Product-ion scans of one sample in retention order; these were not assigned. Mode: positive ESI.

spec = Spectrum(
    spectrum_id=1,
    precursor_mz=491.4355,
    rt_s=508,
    mz_values=[89.059, 133.084, 157.099, 177.109, 203.168, 212.167, 239.144, 265.066, 285.174, 311.293, 312.295, 326.309, 342.351, 377.200, 385.374, 416.257, 419.025, 433.253, 434.229, 435.353, 467.028, 471.437, 489.292, 489.326, 489.437],
    intensity_values=[23, 100, 14, 20, 19, 15, 57, 12, 12, 67, 31, 12, 20, 20, 19, 16, 17, 23, 17, 11, 21, 24, 13, 13, 22]
)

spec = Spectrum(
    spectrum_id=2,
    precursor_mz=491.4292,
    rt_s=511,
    mz_values=[83.085, 89.059, 98.986, 99.079, 99.107, 133.085, 141.139, 163.056, 191.151, 197.119, 221.039, 239.134, 239.163, 241.097, 241.151, 280.842, 311.289, 341.342, 347.292, 447.409, 486.562, 488.520, 489.330, 489.405, 489.825, 491.433],
    intensity_values=[23, 32, 19, 21, 17, 14, 20, 13, 20, 17, 29, 22, 14, 25, 12, 18, 29, 15, 18, 37, 20, 14, 14, 19, 22, 100]
)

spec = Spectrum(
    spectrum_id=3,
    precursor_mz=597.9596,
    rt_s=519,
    mz_values=[81.032, 115.077, 115.112, 117.090, 145.108, 173.149, 174.152, 175.133, 177.111, 183.127, 185.134, 186.122, 214.151, 231.195, 232.203, 233.173, 255.157, 272.197, 289.228, 299.262, 310.313, 330.236, 339.329, 340.335, 384.297, 408.308, 487.329, 596.389],
    intensity_values=[30, 16, 100, 42, 16, 57, 18, 31, 20, 16, 46, 15, 46, 39, 13, 23, 15, 26, 14, 14, 25, 23, 32, 19, 15, 20, 13, 13]
)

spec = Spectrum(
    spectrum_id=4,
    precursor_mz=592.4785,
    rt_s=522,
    mz_values=[101.098, 115.073, 115.109, 116.078, 117.052, 117.091, 135.118, 160.129, 171.138, 173.151, 174.156, 175.133, 177.137, 199.169, 200.175, 227.201, 228.206, 233.171, 255.238, 299.062, 305.245, 310.314, 311.290, 413.395, 490.367, 541.398, 590.064, 592.484],
    intensity_values=[12, 12, 19, 13, 11, 97, 9, 10, 45, 35, 22, 28, 11, 100, 15, 60, 10, 16, 10, 10, 13, 31, 9, 8, 12, 11, 9, 60]
)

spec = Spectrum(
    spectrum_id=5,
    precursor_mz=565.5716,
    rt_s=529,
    mz_values=[81.011, 81.032, 117.089, 118.097, 233.176, 244.176, 264.206, 265.249, 279.264, 281.296, 282.278, 283.272, 284.292, 292.215, 299.307, 300.310, 309.327, 310.312, 311.310, 327.334, 328.311, 347.276, 360.719, 429.279, 473.429, 495.291, 563.359, 565.567],
    intensity_values=[13, 15, 25, 9, 13, 13, 7, 8, 8, 12, 79, 12, 11, 7, 16, 10, 33, 90, 11, 16, 7, 12, 9, 8, 7, 9, 10, 100]
)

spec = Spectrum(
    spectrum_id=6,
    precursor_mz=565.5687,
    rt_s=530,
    mz_values=[81.031, 117.090, 119.084, 157.108, 163.148, 175.127, 186.101, 186.123, 223.177, 233.175, 255.267, 273.174, 281.300, 281.785, 282.279, 283.281, 284.252, 299.311, 302.215, 309.320, 310.309, 311.312, 327.339, 467.319, 517.263, 562.322, 563.294, 565.570],
    intensity_values=[17, 22, 10, 10, 10, 13, 10, 12, 12, 18, 8, 16, 15, 8, 99, 27, 13, 15, 9, 12, 100, 20, 10, 20, 8, 11, 13, 90]
)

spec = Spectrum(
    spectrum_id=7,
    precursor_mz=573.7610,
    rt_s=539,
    mz_values=[81.032, 99.080, 117.089, 146.115, 157.121, 166.121, 175.133, 177.116, 186.090, 186.121, 205.115, 205.161, 215.146, 227.200, 233.176, 237.216, 282.279, 291.714, 311.235, 317.891, 335.223, 389.266, 403.356, 407.298, 429.283, 559.480, 564.384, 571.405],
    intensity_values=[18, 23, 100, 10, 10, 10, 41, 11, 9, 20, 9, 9, 16, 18, 26, 9, 8, 9, 8, 10, 9, 8, 9, 11, 25, 10, 8, 24]
)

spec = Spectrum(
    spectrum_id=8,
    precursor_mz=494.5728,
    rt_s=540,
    mz_values=[87.041, 95.089, 98.983, 155.019, 175.151, 187.037, 194.012, 240.236, 240.274, 267.171, 341.341, 375.244, 415.308, 435.282, 435.326, 435.364, 457.341, 478.814, 492.570, 494.567],
    intensity_values=[3, 2, 56, 4, 3, 4, 3, 3, 3, 15, 4, 3, 3, 5, 2, 10, 3, 2, 3, 100]
)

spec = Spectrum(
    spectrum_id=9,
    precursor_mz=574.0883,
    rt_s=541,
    mz_values=[81.030, 101.093, 108.086, 117.091, 135.105, 160.136, 175.132, 177.137, 186.123, 195.805, 204.155, 209.154, 215.143, 233.176, 244.166, 273.187, 291.220, 331.200, 354.251, 407.298, 429.287, 487.333, 503.323, 505.338, 534.062, 555.424, 571.416, 572.412],
    intensity_values=[19, 14, 18, 100, 9, 10, 91, 15, 44, 10, 10, 10, 26, 47, 27, 10, 15, 13, 12, 12, 15, 11, 10, 10, 10, 9, 41, 15]
)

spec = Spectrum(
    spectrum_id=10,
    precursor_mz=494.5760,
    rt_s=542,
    mz_values=[98.983, 116.992, 138.974, 151.150, 157.126, 177.107, 203.118, 228.231, 254.249, 267.170, 268.171, 270.319, 283.180, 396.730, 435.320, 435.369, 436.361, 459.485, 492.541],
    intensity_values=[100, 14, 11, 10, 8, 13, 8, 11, 8, 43, 18, 22, 8, 12, 10, 16, 9, 13, 7]
)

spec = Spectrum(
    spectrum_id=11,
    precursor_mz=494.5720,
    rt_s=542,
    mz_values=[98.983, 179.108, 203.127, 212.114, 242.282, 267.172, 268.168, 364.184, 368.801, 434.345, 435.362, 453.349, 475.430, 492.475, 494.566],
    intensity_values=[43, 3, 7, 2, 3, 17, 3, 3, 3, 2, 15, 4, 4, 4, 100]
)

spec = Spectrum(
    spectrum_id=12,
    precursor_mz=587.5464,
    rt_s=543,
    mz_values=[87.045, 97.064, 98.102, 115.061, 115.107, 117.088, 175.122, 186.124, 233.173, 255.223, 256.174, 269.032, 270.035, 278.995, 310.303, 312.189, 347.113, 363.072, 419.119, 436.223, 475.188, 531.299, 534.350, 553.422, 561.361, 583.438, 585.434, 587.550],
    intensity_values=[4, 4, 4, 4, 5, 5, 5, 4, 9, 4, 4, 4, 5, 5, 4, 4, 4, 4, 14, 4, 5, 4, 5, 5, 5, 9, 11, 100]
)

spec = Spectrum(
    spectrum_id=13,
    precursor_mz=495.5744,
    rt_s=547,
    mz_values=[98.983, 99.987, 109.101, 116.995, 127.113, 151.878, 162.908, 203.127, 255.235, 265.254, 267.180, 268.154, 331.193, 351.269, 367.329, 430.387, 434.862, 435.360, 436.369, 437.363, 453.329, 457.238, 457.338, 459.450, 492.457, 492.511, 493.541, 495.568],
    intensity_values=[100, 9, 7, 16, 9, 7, 5, 5, 6, 7, 6, 8, 5, 5, 5, 5, 7, 28, 16, 5, 5, 7, 14, 7, 10, 7, 11, 57]
)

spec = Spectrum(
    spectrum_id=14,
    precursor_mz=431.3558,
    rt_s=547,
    mz_values=[80.972, 82.071, 85.102, 98.983, 116.994, 122.067, 133.061, 135.080, 139.034, 151.075, 161.055, 163.106, 165.063, 165.092, 167.068, 175.112, 179.069, 194.190, 195.100, 203.114, 207.102, 230.158, 334.170, 351.243, 413.353, 429.287, 429.380, 431.357],
    intensity_values=[7, 2, 2, 100, 8, 3, 3, 3, 3, 2, 5, 3, 3, 13, 10, 2, 2, 3, 4, 3, 4, 3, 2, 3, 2, 10, 7, 15]
)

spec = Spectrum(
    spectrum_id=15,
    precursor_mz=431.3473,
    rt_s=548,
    mz_values=[98.983, 116.996, 125.131, 133.067, 135.077, 147.079, 161.090, 165.055, 165.094, 165.161, 167.071, 179.066, 191.106, 207.101, 217.124, 247.013, 267.169, 277.173, 291.306, 376.369, 404.330, 413.274, 414.294, 415.256, 429.277, 429.324, 429.359, 429.401],
    intensity_values=[100, 12, 4, 8, 5, 4, 4, 5, 12, 5, 16, 7, 9, 9, 6, 5, 7, 6, 5, 5, 5, 5, 5, 4, 21, 6, 8, 5]
)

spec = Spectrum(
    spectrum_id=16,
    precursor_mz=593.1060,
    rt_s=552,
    mz_values=[87.042, 117.090, 118.096, 132.062, 137.107, 175.133, 204.150, 215.146, 233.175, 262.197, 264.264, 267.262, 273.189, 273.699, 283.267, 292.304, 302.717, 309.326, 310.309, 311.219, 319.234, 328.340, 429.280, 471.420, 505.339, 576.564, 578.578, 591.392],
    intensity_values=[13, 100, 16, 9, 11, 24, 10, 10, 41, 17, 39, 11, 14, 13, 20, 18, 12, 14, 43, 10, 12, 12, 12, 10, 10, 31, 10, 15]
)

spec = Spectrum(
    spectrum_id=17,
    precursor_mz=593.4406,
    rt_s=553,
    mz_values=[115.074, 117.090, 118.088, 157.122, 175.131, 186.124, 204.156, 215.143, 233.174, 244.168, 262.196, 264.263, 269.712, 281.048, 282.264, 283.264, 291.216, 292.303, 293.299, 307.767, 309.326, 310.309, 311.295, 312.294, 327.334, 576.571, 577.578, 590.440],
    intensity_values=[22, 100, 13, 29, 54, 39, 31, 21, 71, 14, 12, 29, 13, 14, 13, 53, 20, 20, 13, 12, 22, 25, 47, 21, 18, 69, 46, 15]
)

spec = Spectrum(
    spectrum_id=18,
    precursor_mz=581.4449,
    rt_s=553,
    mz_values=[83.088, 98.104, 114.132, 119.085, 123.081, 133.098, 163.145, 165.132, 214.140, 263.242, 265.247, 266.086, 279.229, 281.241, 282.280, 293.242, 311.285, 312.299, 325.310, 330.068, 360.252, 393.348, 560.639, 563.385, 578.642, 579.541, 579.882, 581.440],
    intensity_values=[7, 7, 7, 6, 9, 7, 10, 15, 8, 15, 9, 7, 11, 13, 14, 8, 6, 10, 10, 6, 10, 8, 9, 7, 8, 10, 6, 100]
)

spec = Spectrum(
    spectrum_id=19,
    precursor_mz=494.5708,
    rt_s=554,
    mz_values=[83.085, 98.983, 109.061, 152.977, 188.033, 200.201, 267.174, 309.195, 348.255, 435.359, 435.402, 438.392, 442.245, 453.323, 454.330, 457.355, 475.387, 478.496, 492.550, 494.567],
    intensity_values=[4, 15, 3, 2, 3, 2, 4, 3, 2, 10, 3, 4, 2, 5, 2, 6, 4, 5, 2, 100]
)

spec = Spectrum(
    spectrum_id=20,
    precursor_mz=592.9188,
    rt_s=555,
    mz_values=[81.030, 117.090, 118.094, 138.106, 166.127, 175.129, 215.143, 224.242, 233.171, 235.186, 236.237, 264.265, 265.272, 291.208, 292.298, 310.310, 311.314, 313.211, 389.249, 429.279, 487.326, 576.580, 577.569, 578.585, 585.292, 589.356, 591.352, 592.920],
    intensity_values=[23, 100, 13, 12, 21, 25, 24, 12, 62, 12, 20, 56, 26, 14, 35, 47, 15, 32, 15, 17, 13, 90, 39, 18, 13, 13, 16, 40]
)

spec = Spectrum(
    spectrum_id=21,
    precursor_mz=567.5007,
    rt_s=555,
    mz_values=[87.045, 124.935, 139.067, 146.105, 150.133, 205.151, 221.278, 227.203, 231.142, 275.221, 281.295, 282.279, 283.283, 283.344, 287.914, 299.084, 299.299, 300.304, 309.322, 310.312, 311.311, 312.327, 327.334, 329.340, 548.538, 549.487, 565.506, 565.561],
    intensity_values=[7, 5, 4, 5, 4, 4, 5, 5, 4, 4, 16, 98, 22, 7, 4, 5, 13, 5, 12, 100, 44, 8, 21, 5, 5, 6, 5, 59]
)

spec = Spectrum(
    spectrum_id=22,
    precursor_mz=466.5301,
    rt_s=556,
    mz_values=[85.102, 87.044, 89.059, 126.022, 133.078, 155.045, 161.073, 227.205, 239.153, 243.286, 284.006, 447.678, 447.839, 464.368, 464.518],
    intensity_values=[50, 68, 48, 55, 45, 75, 48, 43, 100, 45, 68, 57, 50, 48, 52]
)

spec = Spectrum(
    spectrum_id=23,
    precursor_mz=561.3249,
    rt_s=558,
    mz_values=[98.983, 101.075, 118.092, 121.089, 124.084, 221.142, 228.257, 244.223, 279.237, 281.249, 281.290, 282.274, 299.299, 309.326, 310.307, 357.277, 407.369, 421.233, 447.396, 457.257, 515.308, 516.313, 541.478, 559.019, 559.384, 559.486, 559.529, 561.324],
    intensity_values=[4, 7, 4, 4, 8, 6, 4, 4, 4, 4, 4, 21, 8, 6, 33, 4, 5, 6, 9, 4, 11, 4, 5, 4, 40, 6, 11, 100]
)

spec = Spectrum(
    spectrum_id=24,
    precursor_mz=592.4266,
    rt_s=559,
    mz_values=[81.035, 108.084, 115.075, 117.090, 155.076, 177.118, 187.039, 195.800, 215.150, 233.169, 236.237, 244.172, 264.271, 267.266, 281.300, 283.256, 291.215, 292.295, 310.314, 312.298, 320.334, 340.351, 367.267, 576.573, 577.579, 589.369, 590.457, 592.426],
    intensity_values=[13, 10, 25, 50, 11, 18, 10, 10, 22, 23, 35, 11, 21, 17, 13, 35, 21, 10, 36, 10, 13, 10, 12, 71, 11, 15, 26, 100]
)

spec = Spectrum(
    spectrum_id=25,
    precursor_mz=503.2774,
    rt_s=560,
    mz_values=[137.094, 191.901, 230.081, 245.148, 408.261, 435.770, 457.268, 458.279, 500.387, 500.476, 501.355, 503.276],
    intensity_values=[5, 5, 7, 5, 7, 9, 6, 10, 8, 5, 11, 100]
)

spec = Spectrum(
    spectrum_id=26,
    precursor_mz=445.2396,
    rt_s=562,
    mz_values=[125.129, 300.152, 301.211, 359.030, 399.238, 400.229, 408.350, 427.349, 429.354, 442.343, 443.290, 443.327, 445.244],
    intensity_values=[8, 6, 5, 6, 10, 11, 9, 8, 7, 9, 6, 20, 100]
)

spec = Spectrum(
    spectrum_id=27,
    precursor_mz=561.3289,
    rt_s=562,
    mz_values=[124.087, 248.992, 263.143, 278.220, 282.283, 298.180, 305.215, 310.311, 311.317, 315.238, 319.258, 327.338, 335.294, 341.188, 345.307, 347.278, 385.201, 397.163, 399.238, 445.241, 492.396, 515.324, 516.369, 557.308, 559.381, 559.477, 559.520, 561.326],
    intensity_values=[34, 9, 7, 8, 17, 7, 15, 26, 6, 7, 11, 9, 7, 7, 14, 10, 6, 8, 6, 8, 7, 20, 7, 15, 88, 15, 22, 100]
)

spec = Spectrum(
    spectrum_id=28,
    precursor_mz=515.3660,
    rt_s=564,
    mz_values=[98.981, 107.966, 167.050, 176.961, 184.203, 205.193, 225.122, 231.217, 256.264, 257.271, 283.261, 284.269, 331.152, 479.322, 494.488, 512.364, 512.504, 513.488],
    intensity_values=[62, 47, 38, 47, 40, 38, 89, 43, 87, 60, 62, 100, 43, 43, 53, 49, 38, 70]
)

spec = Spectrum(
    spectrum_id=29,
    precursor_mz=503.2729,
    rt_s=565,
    mz_values=[126.068, 159.115, 209.119, 319.133, 323.234, 458.269, 500.444, 501.206],
    intensity_values=[81, 92, 100, 65, 69, 96, 81, 69]
)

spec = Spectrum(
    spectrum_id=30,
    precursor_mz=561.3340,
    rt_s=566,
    mz_values=[124.081, 125.071, 138.136, 170.087, 197.160, 234.177, 235.163, 255.231, 281.306, 282.269, 282.302, 299.302, 310.310, 311.072, 312.302, 321.285, 327.340, 483.300, 485.284, 515.316, 543.469, 544.491, 547.330, 557.525, 558.532, 559.314, 559.383, 559.513],
    intensity_values=[25, 7, 8, 6, 7, 6, 6, 6, 5, 10, 7, 9, 15, 7, 6, 8, 7, 6, 8, 16, 6, 10, 8, 8, 5, 6, 100, 18]
)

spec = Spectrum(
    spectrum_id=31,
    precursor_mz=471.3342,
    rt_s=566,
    mz_values=[223.125, 301.000, 431.993, 456.259, 468.537, 469.330, 469.469],
    intensity_values=[52, 60, 40, 40, 88, 87, 100]
)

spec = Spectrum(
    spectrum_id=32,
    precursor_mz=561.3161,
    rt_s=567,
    mz_values=[105.989, 123.115, 124.085, 131.069, 136.046, 191.905, 264.238, 264.262, 271.245, 281.299, 282.280, 283.261, 299.317, 305.320, 310.315, 393.212, 443.252, 459.282, 482.189, 515.316, 516.327, 516.616, 542.349, 544.483, 552.408, 557.634, 558.395, 559.384],
    intensity_values=[22, 26, 66, 15, 22, 15, 20, 32, 27, 17, 82, 55, 26, 14, 61, 16, 14, 15, 22, 17, 18, 17, 20, 34, 18, 17, 34, 100]
)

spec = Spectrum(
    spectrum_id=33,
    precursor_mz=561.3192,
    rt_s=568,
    mz_values=[91.058, 124.088, 135.097, 144.104, 166.094, 216.114, 262.710, 264.263, 273.166, 273.236, 281.298, 282.277, 309.327, 310.311, 327.156, 327.320, 335.194, 436.749, 457.273, 515.316, 527.494, 543.416, 544.505, 553.341, 559.309, 559.381, 559.502, 561.325],
    intensity_values=[7, 5, 6, 5, 6, 5, 5, 4, 4, 4, 14, 14, 4, 18, 4, 4, 4, 4, 4, 20, 6, 4, 4, 5, 6, 100, 8, 68]
)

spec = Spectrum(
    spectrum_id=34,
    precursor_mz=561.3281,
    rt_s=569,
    mz_values=[124.089, 156.152, 255.229, 264.271, 280.219, 282.277, 283.281, 293.214, 299.142, 299.306, 310.310, 311.307, 327.329, 352.015, 371.197, 411.277, 457.289, 501.786, 516.313, 545.506, 558.416, 558.525, 559.251, 559.307, 559.383, 559.480, 559.525, 561.326],
    intensity_values=[9, 9, 5, 11, 5, 26, 10, 5, 6, 6, 24, 6, 6, 9, 9, 5, 7, 7, 6, 7, 6, 6, 6, 6, 100, 7, 18, 72]
)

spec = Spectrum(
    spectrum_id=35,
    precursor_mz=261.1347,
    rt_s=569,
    mz_values=[95.049, 135.082, 149.171, 201.131, 243.210, 246.052],
    intensity_values=[77, 100, 97, 59, 51, 62]
)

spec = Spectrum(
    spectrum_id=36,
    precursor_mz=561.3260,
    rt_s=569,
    mz_values=[124.086, 129.064, 130.087, 163.081, 165.092, 165.993, 203.126, 239.238, 247.241, 262.241, 264.272, 271.155, 279.231, 282.280, 283.247, 303.222, 310.317, 327.338, 395.244, 397.654, 398.923, 447.711, 455.203, 540.542, 544.528, 559.380, 559.510, 561.328],
    intensity_values=[21, 7, 5, 6, 6, 7, 7, 6, 7, 6, 5, 5, 7, 39, 5, 5, 40, 8, 5, 6, 5, 8, 6, 6, 6, 91, 9, 100]
)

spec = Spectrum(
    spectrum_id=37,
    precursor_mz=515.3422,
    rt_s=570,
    mz_values=[167.071, 178.949, 266.282, 291.187, 309.142, 330.985, 384.286, 469.310, 494.497, 502.440, 512.351, 512.506, 513.521],
    intensity_values=[23, 17, 27, 38, 20, 23, 36, 19, 21, 25, 37, 100, 29]
)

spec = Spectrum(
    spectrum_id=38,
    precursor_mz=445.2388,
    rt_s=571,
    mz_values=[177.091, 185.094, 239.114, 303.101, 399.228, 399.261, 400.257, 420.714, 426.981, 443.141, 443.257, 443.306, 443.333, 445.239],
    intensity_values=[8, 7, 7, 9, 10, 8, 5, 6, 5, 7, 9, 23, 49, 100]
)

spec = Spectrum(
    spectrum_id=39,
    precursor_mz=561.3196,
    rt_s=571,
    mz_values=[81.071, 87.041, 125.087, 241.105, 276.231, 282.254, 282.279, 293.172, 309.331, 310.310, 373.118, 415.237, 458.289, 484.289, 501.355, 513.275, 515.317, 558.558, 559.380, 559.513, 561.327],
    intensity_values=[7, 5, 4, 5, 5, 5, 5, 4, 8, 8, 7, 7, 5, 4, 5, 7, 12, 8, 40, 8, 100]
)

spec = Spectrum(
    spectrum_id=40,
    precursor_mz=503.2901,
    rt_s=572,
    mz_values=[94.880, 102.094, 196.060, 199.007, 298.079, 310.026, 331.212, 361.024, 381.186, 411.255, 457.236, 457.274, 458.282, 459.340, 501.316, 501.364],
    intensity_values=[62, 47, 45, 44, 67, 56, 35, 42, 55, 47, 31, 100, 85, 31, 44, 82]
)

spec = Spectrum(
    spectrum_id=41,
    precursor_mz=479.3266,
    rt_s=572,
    mz_values=[98.984, 101.094, 124.940, 135.115, 200.196, 228.231, 236.133, 242.244, 256.233, 256.263, 277.254, 283.283, 284.233, 284.296, 284.343, 312.323, 411.086, 435.368, 436.355, 470.827, 479.327],
    intensity_values=[100, 10, 11, 13, 13, 27, 17, 15, 9, 38, 11, 26, 8, 24, 11, 9, 15, 19, 17, 16, 39]
)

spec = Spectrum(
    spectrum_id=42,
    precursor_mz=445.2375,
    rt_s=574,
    mz_values=[147.064, 175.111, 176.070, 207.080, 249.102, 287.087, 319.304, 358.188, 371.309, 377.936, 383.287, 399.231, 443.207, 443.294, 443.337],
    intensity_values=[32, 15, 14, 27, 19, 28, 18, 16, 28, 17, 23, 22, 43, 14, 100]
)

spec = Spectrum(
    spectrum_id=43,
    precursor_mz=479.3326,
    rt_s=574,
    mz_values=[89.059, 98.984, 116.990, 124.934, 132.042, 133.087, 175.062, 226.216, 228.223, 228.269, 256.266, 257.266, 267.172, 283.255, 284.266, 311.133, 337.277, 373.285, 435.326, 435.361, 436.356, 471.700, 476.287, 476.414, 479.327],
    intensity_values=[22, 100, 17, 29, 18, 27, 20, 18, 33, 14, 16, 26, 54, 47, 18, 18, 15, 18, 13, 14, 22, 21, 14, 14, 96]
)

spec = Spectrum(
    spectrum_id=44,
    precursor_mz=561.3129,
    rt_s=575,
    mz_values=[89.055, 124.086, 125.070, 125.088, 125.129, 130.053, 132.985, 140.044, 183.067, 239.234, 267.183, 281.289, 282.278, 283.265, 297.277, 301.161, 310.309, 397.256, 473.289, 479.323, 503.328, 515.318, 544.458, 555.274, 558.329, 559.373, 559.482, 559.523],
    intensity_values=[6, 21, 19, 5, 5, 5, 5, 6, 6, 5, 5, 6, 6, 5, 4, 5, 5, 5, 4, 4, 9, 22, 5, 5, 6, 100, 8, 23]
)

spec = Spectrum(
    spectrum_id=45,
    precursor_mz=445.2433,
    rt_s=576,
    mz_values=[95.086, 113.093, 132.988, 209.013, 341.189, 399.243, 400.237, 427.354, 442.312, 443.260, 443.302, 443.335, 445.238],
    intensity_values=[8, 11, 8, 7, 11, 16, 18, 5, 8, 15, 30, 27, 100]
)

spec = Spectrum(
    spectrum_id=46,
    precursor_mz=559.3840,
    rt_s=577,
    mz_values=[81.070, 117.092, 124.085, 125.092, 203.124, 234.042, 242.284, 457.216, 515.320, 556.373, 557.398, 557.544, 559.381],
    intensity_values=[8, 14, 11, 7, 19, 7, 7, 19, 13, 13, 5, 15, 100]
)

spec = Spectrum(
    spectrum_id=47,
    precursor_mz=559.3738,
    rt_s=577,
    mz_values=[87.042, 88.046, 109.097, 113.059, 124.086, 203.125, 205.934, 239.242, 369.223, 376.069, 379.709, 399.225, 457.301, 473.269, 515.315, 543.411, 556.333, 557.288, 557.363, 559.380],
    intensity_values=[7, 7, 7, 8, 7, 9, 11, 8, 10, 6, 5, 6, 6, 6, 11, 8, 8, 8, 17, 100]
)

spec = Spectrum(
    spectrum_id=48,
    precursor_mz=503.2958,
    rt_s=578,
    mz_values=[183.103, 198.090, 250.043, 399.234, 447.254, 457.288, 458.285, 501.305, 501.449, 501.479],
    intensity_values=[40, 51, 44, 100, 58, 93, 72, 28, 40, 35]
)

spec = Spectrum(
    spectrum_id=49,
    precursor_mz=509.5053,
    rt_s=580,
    mz_values=[179.116, 226.213, 251.802, 253.262, 254.147, 254.245, 255.246, 256.267, 270.268, 271.273, 281.298, 282.279, 282.314, 283.179, 283.284, 284.174, 285.271, 300.325, 310.307, 340.984, 346.154, 375.276, 455.240, 491.833, 506.348, 507.531, 507.793, 509.509],
    intensity_values=[10, 13, 8, 15, 7, 53, 13, 8, 11, 14, 14, 87, 8, 8, 12, 8, 7, 9, 8, 12, 7, 12, 9, 11, 10, 9, 12, 100]
)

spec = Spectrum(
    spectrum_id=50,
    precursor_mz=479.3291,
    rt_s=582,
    mz_values=[98.985, 124.936, 138.062, 267.166, 311.290, 312.142, 421.261, 431.358, 434.357, 435.363, 437.336, 479.323],
    intensity_values=[100, 7, 11, 5, 5, 8, 6, 5, 6, 10, 8, 40]
)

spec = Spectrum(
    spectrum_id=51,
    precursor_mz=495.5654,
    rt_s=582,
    mz_values=[175.111, 175.147, 193.086, 203.125, 239.158, 242.283, 267.177, 284.810, 311.047, 350.820, 435.364, 457.338, 467.348, 492.520, 492.561, 493.224, 493.461, 493.546, 495.561],
    intensity_values=[15, 15, 13, 16, 15, 21, 23, 12, 8, 8, 12, 25, 12, 12, 14, 39, 9, 10, 100]
)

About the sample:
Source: Homo sapiens
Instrument: maXis impact HD
Study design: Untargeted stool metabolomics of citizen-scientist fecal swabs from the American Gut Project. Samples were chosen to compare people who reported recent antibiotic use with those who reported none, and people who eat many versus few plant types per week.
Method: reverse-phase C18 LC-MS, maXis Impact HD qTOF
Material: stool (fecal swab)
Extract: 90% ethanol-water
Title: American Gut Phase 1 - Metabolomics
Repository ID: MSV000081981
